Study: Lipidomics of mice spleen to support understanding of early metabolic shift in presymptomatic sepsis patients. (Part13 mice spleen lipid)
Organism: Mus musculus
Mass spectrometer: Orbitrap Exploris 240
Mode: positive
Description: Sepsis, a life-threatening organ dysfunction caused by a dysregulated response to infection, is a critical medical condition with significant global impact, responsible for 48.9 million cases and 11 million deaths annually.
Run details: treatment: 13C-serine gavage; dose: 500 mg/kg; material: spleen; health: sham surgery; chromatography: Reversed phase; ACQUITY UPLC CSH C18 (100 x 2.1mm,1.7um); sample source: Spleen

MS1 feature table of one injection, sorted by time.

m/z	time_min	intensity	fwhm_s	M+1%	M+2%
802.162	9.56	1.1e6	10	68	31
933.203	9.56	7.5e5	10	41	-
947.180	9.56	6.8e5	7	-	-
841.208	9.56	4.2e5	9	47	-
484.385	9.56	3.2e5	18	-	-
805.161	9.56	3.1e5	9	-	-
956.280	9.57	1.9e6	11	-	-
801.161	9.57	1.1e6	12	-	-
958.278	9.57	7.9e5	8	31	-
916.117	9.57	6.4e5	9	-	-
821.175	9.57	5.2e5	7	58	-
901.184	9.57	3.6e5	8	-	-
285.010	9.57	2.7e5	9	-	-
729.124	9.57	2.5e5	4	-	-
783.638	9.58	8.4e5	10	55	30
931.200	9.58	5.6e5	11	-	-
949.180	9.58	5.3e5	12	-	-
911.222	9.58	3.0e5	15	-	-
762.546	9.60	6.3e5	6	54	-
1058.328	9.60	4.2e5	8	-	-
752.559	9.61	2.3e6	14	47	-
1000.268	9.61	1.5e6	9	91	88
1047.201	9.61	8.3e5	13	70	28
1029.171	9.61	5.5e5	19	-	-
1100.268	9.61	4.7e5	12	-	-
282.905	9.61	3.4e5	20	-	-
953.249	9.61	2.9e5	8	-	-
1044.203	9.62	1.5e6	12	94	-
1102.264	9.62	4.7e5	10	-	-
936.306	9.63	5.2e5	9	92	83
1056.330	9.63	3.7e5	10	96	-
1028.172	9.64	5.9e5	20	-	-
1030.171	9.64	5.7e5	18	71	38
776.559	9.65	1.4e6	11	54	-
1101.266	9.65	4.6e5	11	-	-
1004.265	9.65	4.5e5	6	-	-
754.568	9.65	3.4e5	11	-	-
1103.265	9.65	3.3e5	13	-	-
611.609	9.68	2.5e6	9	43	13
732.590	9.68	8.4e5	15	-	-
576.475	9.70	1.5e6	8	41	14
862.633	9.70	8.9e5	12	55	-
596.573	9.70	4.5e5	6	-	-
597.595	9.70	3.3e5	10	57	-
766.537	9.70	2.9e5	10	-	-
1098.013	9.71	8.3e5	5	68	46
597.570	9.72	2.5e5	5	-	-
1004.249	9.73	4.0e5	8	-	-
1370.094	9.73	3.9e5	5	85	-
892.543	9.74	2.9e5	14	-	-
1160.233	9.75	9.2e5	9	101	105
795.609	9.75	7.5e5	10	-	-
1133.203	9.75	5.0e5	11	111	85
966.562	9.75	3.9e5	9	-	-
917.559	9.75	3.4e5	6	-	-
829.575	9.75	3.2e5	8	75	-
952.302	9.75	2.5e5	11	-	-
1104.171	9.76	3.1e6	10	95	107
848.556	9.76	2.8e6	8	58	21
824.556	9.76	5.9e5	10	-	-
733.593	9.76	4.6e5	15	-	-
647.457	9.76	4.5e5	9	54	-
868.652	9.76	4.4e5	9	-	-
869.653	9.76	4.4e5	10	36	-
900.571	9.76	3.3e5	11	87	-
1005.248	9.76	2.9e5	9	-	-
770.606	9.77	1.6e6	11	47	18
833.087	9.77	3.7e5	6	-	-
830.503	9.77	3.7e5	9	55	-
994.558	9.77	3.3e5	11	-	-
790.611	9.77	3.3e5	8	-	-
821.587	9.77	2.9e5	5	104	-
962.539	9.77	2.8e5	10	-	-
1146.214	9.77	2.6e5	11	-	-
925.271	9.79	3.4e6	10	-	-
720.549	9.79	6.7e5	8	55	-
883.689	9.79	4.2e5	8	84	-
202.653	9.79	3.3e5	10	-	-
1147.217	9.79	3.2e5	11	76	-
865.641	9.79	2.7e5	12	80	-
808.584	9.80	2.3e6	12	59	-
814.535	9.80	1.1e6	10	56	15
928.266	9.80	9.9e5	8	-	-
894.555	9.80	9.2e5	11	56	-
1132.202	9.80	6.4e5	10	-	-
969.573	9.80	3.0e5	8	-	-
821.048	9.80	2.6e5	7	-	-
778.576	9.81	6.2e5	11	57	-
424.778	9.81	4.2e5	12	59	-
825.559	9.81	3.3e5	7	54	-
836.515	9.81	2.9e5	12	-	-
967.567	9.81	2.5e5	6	-	-
878.160	9.83	1.6e6	10	-	-
921.203	9.83	1.3e6	7	-	-
920.202	9.83	1.2e6	8	-	-
908.199	9.83	5.2e5	9	-	-
702.544	9.83	3.3e5	15	62	-
482.493	9.83	3.1e5	8	-	-
438.379	9.83	2.8e5	5	-	-
879.159	9.84	1.6e6	8	52	32
224.128	9.84	1.1e6	410	-	-
570.457	9.84	2.6e5	31	-	-
890.283	9.85	2.7e6	9	76	65
862.250	9.85	3.9e5	10	77	-
896.278	9.85	2.9e5	5	-	-
1085.235	9.85	2.9e5	8	-	-
899.140	9.86	1.7e6	7	78	91
818.567	9.86	5.4e5	11	68	23
858.598	9.86	4.5e5	9	62	-
928.213	9.86	3.9e5	10	54	-
877.160	9.87	1.7e6	10	-	-
920.113	9.88	5.8e5	8	-	-
909.202	9.88	3.8e5	10	-	-
910.206	9.88	3.6e5	12	-	-
894.301	9.88	2.7e5	7	-	-
927.214	9.89	1.2e6	9	-	-
820.622	9.91	5.6e5	14	59	-
912.210	9.91	2.5e5	12	-	-
692.523	9.92	6.8e5	11	44	-
815.214	9.93	1.3e6	9	78	64
1072.234	9.94	8.2e5	8	104	93
852.250	9.94	7.3e5	21	62	-
809.654	9.94	3.8e5	12	-	-
850.251	9.95	1.1e6	14	-	-
1100.266	9.95	8.7e5	11	97	-
1103.266	9.95	5.0e5	11	-	-
1086.245	9.95	3.9e5	11	94	89
878.286	9.95	2.7e5	9	77	60
739.548	9.96	3.8e5	14	37	-
937.305	9.97	2.6e5	14	-	-
795.569	9.98	1.1e6	22	32	-
1102.265	9.98	8.3e5	13	-	-
1104.262	9.98	3.2e5	11	-	-
796.621	10.02	6.1e5	21	47	-
936.305	10.02	2.7e5	15	-	-
782.608	10.03	3.3e5	13	51	-
750.544	10.06	2.2e6	12	48	-
1058.312	10.06	1.0e6	11	93	83
1006.244	10.06	3.6e5	11	-	-
760.238	10.08	1.4e6	12	71	-
1002.247	10.08	1.1e6	12	93	88
733.623	10.08	2.9e5	12	50	-
762.236	10.12	8.4e5	12	51	-
1031.280	10.13	6.4e5	14	84	50
768.554	10.13	5.4e5	12	69	-
749.589	10.14	7.4e5	13	34	11
726.543	10.15	4.9e5	11	55	-
1026.284	10.16	2.6e6	10	90	88
794.607	10.16	1.0e6	11	50	-
1005.167	10.17	2.2e6	9	89	85
1040.300	10.17	2.1e6	10	102	91
748.585	10.17	1.6e6	13	-	-
809.586	10.17	1.0e6	10	-	-
989.186	10.17	5.8e5	9	-	-
992.187	10.17	5.3e5	10	61	-
967.211	10.17	4.9e5	11	83	84
870.553	10.17	4.9e5	10	-	-
1010.253	10.17	3.2e5	9	-	-
728.604	10.17	2.9e5	7	56	-
564.535	10.17	2.7e5	9	42	-
990.191	10.18	6.8e5	9	-	-
824.557	10.18	3.7e5	10	-	-
999.250	10.18	3.3e5	8	-	-
1025.262	10.18	3.2e5	11	-	-
1011.252	10.19	5.4e5	9	-	-
720.545	10.19	5.2e5	14	-	-
1000.254	10.19	4.0e5	9	70	-
998.246	10.19	3.0e5	7	-	-
808.583	10.20	1.9e6	11	-	-
991.186	10.20	8.3e5	9	-	-
1010.161	10.21	3.0e5	10	43	-
740.519	10.22	2.8e5	12	38	-
1086.249	10.28	6.0e5	10	-	-
1072.234	10.29	2.0e6	9	106	87
537.395	10.29	5.2e5	9	-	-
560.471	10.29	3.9e5	7	41	-
1071.218	10.29	2.7e5	7	-	-
862.632	10.30	7.6e5	15	-	-
730.228	10.30	5.8e5	9	43	24
782.569	10.31	1.1e6	3	50	-
728.230	10.31	1.1e6	10	-	-
758.570	10.31	1.1e6	3	48	-
784.583	10.31	5.4e5	3	-	-
574.487	10.31	2.7e5	7	34	-
1100.266	10.32	3.4e6	9	107	99
1087.251	10.32	6.9e5	11	95	60
532.439	10.32	3.5e5	9	-	-
588.502	10.33	3.2e5	9	47	-
515.414	10.33	2.8e5	9	40	-
729.230	10.34	7.5e5	10	-	-
803.286	10.39	1.2e6	9	70	42
761.239	10.39	7.1e5	14	-	-
304.300	10.39	3.1e5	75	-	-
774.346	10.39	3.0e5	5	-	-
802.285	10.40	1.4e6	8	-	-
1105.171	10.41	1.7e6	9	109	72
1133.200	10.41	3.4e5	6	99	85
857.148	10.42	3.5e6	7	55	35
840.173	10.42	8.0e5	9	-	-
762.236	10.42	6.1e5	13	58	-
891.214	10.42	4.4e5	5	-	-
956.281	10.42	4.1e5	5	-	-
1160.232	10.43	1.1e6	9	111	-
806.281	10.43	2.6e5	5	-	-
1104.170	10.44	1.9e6	10	-	-
890.283	10.44	1.6e6	8	-	-
982.313	10.44	1.0e6	7	90	79
841.173	10.44	9.2e5	9	-	-
744.261	10.44	8.0e5	11	-	-
816.299	10.44	5.7e5	5	-	-
686.551	10.44	5.0e5	3	-	-
891.283	10.45	1.5e6	8	65	50
860.236	10.45	1.4e6	10	60	-
926.252	10.45	1.3e6	7	89	78
1162.232	10.45	1.2e6	10	70	47
839.173	10.45	1.2e6	11	-	-
760.238	10.45	1.1e6	17	-	-
745.262	10.45	8.7e5	5	-	-
822.191	10.45	7.6e5	8	-	-
969.300	10.45	3.7e5	5	-	-
719.578	10.46	1.8e6	12	38	-
300.062	10.46	7.1e5	12	-	-
746.626	10.46	4.9e5	5	-	-
301.058	10.46	3.9e5	5	-	-
792.543	10.48	6.3e5	12	-	-
361.026	10.49	8.5e5	9	-	-
1012.304	10.50	2.7e6	5	65	64
203.086	10.50	2.5e6	12	-	-
225.043	10.50	9.9e5	8	-	-
812.519	10.50	9.6e5	11	-	-
508.582	10.50	9.6e5	9	-	-
415.037	10.50	8.8e5	11	-	-
954.280	10.50	8.2e5	8	-	-
250.076	10.50	7.7e5	11	-	-
341.018	10.50	7.2e5	4	-	-
357.067	10.50	6.6e5	10	-	-
965.250	10.51	3.3e6	8	58	-
964.253	10.51	3.1e6	10	-	-
963.251	10.51	2.6e6	11	-	-
1000.112	10.51	1.4e6	11	65	-
445.120	10.51	6.6e5	10	-	-
1000.178	10.52	3.5e6	10	63	-
268.978	10.52	2.4e6	9	-	-
1039.315	10.52	2.2e6	12	-	-
249.576	10.52	1.1e6	10	-	-
1001.463	10.52	9.2e5	10	-	-
874.488	10.52	8.4e5	12	-	-
299.062	10.53	3.0e6	12	-	-
1025.300	10.53	2.8e6	10	-	-
1045.332	10.53	1.4e6	8	-	-
745.622	10.53	1.1e6	9	-	-
668.618	10.53	8.7e5	10	-	-
250.068	10.53	7.3e5	10	-	-
281.051	10.53	6.5e5	14	-	-
663.491	10.54	9.5e5	4	-	-
227.450	10.54	7.9e5	9	-	-
223.064	10.54	6.6e5	14	-	-
1001.424	10.55	2.6e6	10	-	-
771.563	10.55	2.3e6	10	-	-
1032.315	10.55	1.9e6	10	-	-
285.010	10.55	1.8e6	10	-	-
1000.464	10.55	1.4e6	6	-	-
841.644	10.55	1.3e6	9	-	-
967.248	10.55	1.1e6	6	-	-
249.826	10.55	9.2e5	11	-	-
1385.976	10.55	8.7e5	7	-	-
250.325	10.55	6.7e5	10	-	-
724.535	10.56	3.4e6	9	-	-
1044.336	10.56	2.3e6	12	-	-
721.507	10.56	1.6e6	9	-	-
429.089	10.56	1.4e6	8	41	-
778.589	10.56	1.3e6	7	-	-
371.101	10.56	1.3e6	11	-	-
1024.305	10.56	1.1e6	9	-	-
1102.265	10.56	1.1e6	3	-	-
852.508	10.56	7.7e5	9	-	-
1347.882	10.57	1.9e6	7	116	52
999.114	10.57	1.4e6	9	-	-
308.026	10.57	1.1e6	10	-	-
848.509	10.57	5.6e5	7	-	-
744.553	10.58	2.9e6	12	49	-
694.496	10.58	1.2e6	10	-	-
1364.861	10.58	1.0e6	5	-	-
806.503	10.58	9.3e5	11	-	-
1384.973	10.59	1.2e6	8	-	-
702.214	10.59	5.0e5	9	-	-
666.463	10.60	1.4e6	11	-	-
740.556	10.60	1.1e6	9	-	-
737.460	10.60	6.8e5	4	-	-
1370.959	10.62	2.6e6	6	109	42
695.498	10.62	9.3e5	9	-	-
924.270	10.62	8.5e5	26	-	-
753.564	10.62	4.4e5	6	-	-
735.575	10.62	3.8e5	5	-	-
1049.200	10.63	7.3e5	9	-	-
746.560	10.63	5.0e5	3	-	-
928.251	10.64	5.7e5	9	-	-
1100.267	10.65	6.3e5	8	-	-
610.625	10.66	5.9e5	7	39	-
283.175	10.66	2.9e5	35	-	-
951.199	10.67	3.1e5	9	-	-
388.254	10.67	2.6e5	150	-	-
1194.221	10.68	2.6e5	9	-	-
821.626	10.69	5.2e5	12	-	-
537.535	10.69	4.8e5	10	51	-
1073.234	10.69	3.4e5	7	-	-
1013.263	10.70	1.2e6	10	82	68
1012.262	10.71	1.1e6	9	-	-
949.199	10.71	3.8e5	11	86	-
952.200	10.71	2.4e5	4	-	-
820.622	10.72	1.0e6	12	-	-
1040.307	10.73	6.6e5	7	-	-
540.535	10.73	4.9e5	10	45	-
878.247	10.75	3.1e5	9	87	-
1043.293	10.76	4.1e5	9	-	-
744.591	10.77	4.8e5	13	-	-
745.594	10.81	2.4e5	17	-	-
774.601	10.89	1.6e6	22	-	-
839.217	10.90	6.3e5	11	33	15
855.150	10.91	5.4e5	10	80	77
911.218	10.91	3.2e5	12	-	-
822.637	10.92	1.9e6	14	54	13
742.573	10.92	4.6e5	13	-	-
818.195	10.92	4.3e5	11	72	44
912.216	10.92	3.3e5	11	-	-
862.251	10.93	1.4e6	9	80	65
775.604	10.93	7.9e5	21	-	-
817.194	10.93	5.1e5	10	-	-
876.267	10.93	4.8e5	11	84	-
766.536	10.94	4.6e5	11	-	-
910.217	10.96	4.1e5	11	-	-
1041.326	10.96	2.6e5	21	81	-
836.617	10.97	1.2e6	12	54	-
1105.172	10.97	5.6e5	16	88	58
1104.171	10.97	4.8e5	17	-	-
795.611	10.99	3.4e5	11	-	-
1162.231	10.99	2.8e5	13	-	-
767.538	10.99	2.6e5	11	-	-
771.572	11.01	2.5e5	14	42	-
775.544	11.02	3.0e5	11	-	-
1160.232	11.02	2.4e5	13	112	-
794.607	11.03	6.2e5	13	-	-
1133.202	11.03	2.4e5	12	-	-
878.245	11.04	1.0e6	11	88	67
371.240	11.04	2.7e5	17	24	-
774.541	11.06	5.8e5	11	-	-
798.541	11.07	4.2e5	10	-	-
775.254	11.12	7.2e5	11	-	-
969.206	11.14	1.7e6	10	89	57
768.589	11.14	7.5e5	14	48	10
776.253	11.14	6.1e5	9	47	22
774.253	11.15	1.0e6	11	-	-
1024.268	11.15	3.0e5	10	92	-
1102.266	11.17	1.8e6	23	62	36
800.617	11.17	2.8e5	26	-	-
968.206	11.18	1.8e6	11	-	-
782.569	11.18	2.7e5	14	-	-
1100.266	11.19	1.6e6	23	-	-
996.237	11.19	3.2e5	9	81	79
1101.267	11.20	1.9e6	22	-	-
1072.234	11.20	1.3e6	25	100	-
1105.262	11.20	3.6e5	21	-	-
1086.250	11.22	5.1e5	27	102	-
1089.250	11.22	3.1e5	25	-	-
839.635	11.27	7.6e5	19	-	-
824.616	11.28	1.2e6	14	-	-
838.632	11.30	1.4e6	19	-	-
1149.307	11.30	3.4e5	11	98	60
840.639	11.30	2.7e5	17	24	-
1148.306	11.30	2.7e5	11	-	-
825.619	11.31	6.4e5	13	30	-
778.572	11.34	1.3e6	31	52	-
850.251	11.37	4.6e5	19	84	65
1222.326	11.37	2.4e5	15	113	-
282.905	11.38	3.3e5	152	-	-
238.099	11.40	2.4e5	13	-	-
820.194	11.41	3.7e5	11	-	-
855.149	11.43	1.4e6	10	78	79
876.267	11.43	4.0e5	12	-	-
214.918	11.43	2.6e5	150	-	-
817.193	11.46	9.9e5	10	80	67
712.289	11.47	3.1e6	10	64	45
862.251	11.47	1.7e6	12	75	63
877.268	11.47	3.5e5	11	79	-
772.622	11.54	1.6e6	19	50	13
1058.257	11.55	5.6e5	11	106	99
754.575	11.57	9.8e5	12	50	14
1012.267	11.60	2.9e5	12	75	-
984.237	11.61	1.9e6	13	90	84
864.649	11.62	3.2e5	18	52	-
1040.295	11.62	2.4e5	11	96	95
774.253	11.64	7.9e5	20	72	57
822.638	11.68	6.4e5	16	51	-
1100.266	11.71	1.3e6	20	98	101
762.601	11.71	3.4e5	15	-	-
709.515	11.74	4.9e5	13	26	-
663.454	11.75	1.7e6	12	49	11
702.544	11.75	1.5e6	13	46	-
800.616	11.75	6.8e5	13	50	13
722.529	11.75	5.2e5	17	-	-
